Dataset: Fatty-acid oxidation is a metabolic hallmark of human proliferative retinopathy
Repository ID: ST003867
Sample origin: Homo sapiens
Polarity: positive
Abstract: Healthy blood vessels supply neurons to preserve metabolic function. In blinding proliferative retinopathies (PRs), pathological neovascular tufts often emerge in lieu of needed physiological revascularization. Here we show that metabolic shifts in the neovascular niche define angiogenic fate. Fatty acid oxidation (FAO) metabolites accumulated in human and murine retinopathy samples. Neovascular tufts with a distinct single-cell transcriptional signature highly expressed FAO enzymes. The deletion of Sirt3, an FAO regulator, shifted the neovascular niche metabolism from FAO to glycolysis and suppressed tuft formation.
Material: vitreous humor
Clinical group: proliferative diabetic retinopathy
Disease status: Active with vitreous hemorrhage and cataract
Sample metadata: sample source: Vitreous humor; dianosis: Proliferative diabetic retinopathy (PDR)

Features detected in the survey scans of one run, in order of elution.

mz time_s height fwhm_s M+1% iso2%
245.092 164 1.6e5 9 - -
100.076 165 1.7e6 10 6 -
125.096 165 5.0e5 13 - -
189.076 165 2.7e5 19 - -
147.044 165 2.1e5 15 - -
299.149 165 2.1e5 11 - -
242.126 165 2.0e5 9 - -
149.027 165 1.9e5 7 - -
266.102 165 4.0e5 17 - -
255.017 165 3.3e5 4 - -
251.185 165 2.7e5 16 - -
165.076 165 2.2e5 10 - -
314.983 165 1.1e5 4 - -
95.013 166 1.2e6 8 4 -
237.006 166 7.9e5 4 - -
245.174 166 1.6e5 9 - -
129.018 166 8.2e5 7 - -
135.080 166 7.8e5 13 - -
129.055 166 4.0e5 13 - -
85.028 166 2.9e5 8 - -
267.123 166 1.2e5 19 - -
171.065 166 1.1e5 16 - -
542.099 167 1.5e6 2 - -
384.077 167 1.4e6 4 - -
415.211 167 1.1e6 2 28 -
348.056 167 4.9e5 2 - -
369.352 167 3.7e5 31 22 -
123.080 167 3.6e5 6 - -
396.114 167 3.3e5 6 - -
125.071 167 2.6e5 10 - -
113.023 167 2.5e5 9 - -
210.061 167 1.3e5 15 - -
333.045 167 1.3e5 7 - -
151.039 168 2.2e5 15 - -
510.437 168 1.6e5 12 30 -
308.043 168 1.2e5 7 - -
128.107 168 2.6e5 24 - -
91.039 168 2.2e5 7 - -
247.045 168 2.0e5 8 - -
310.113 168 1.9e5 6 - -
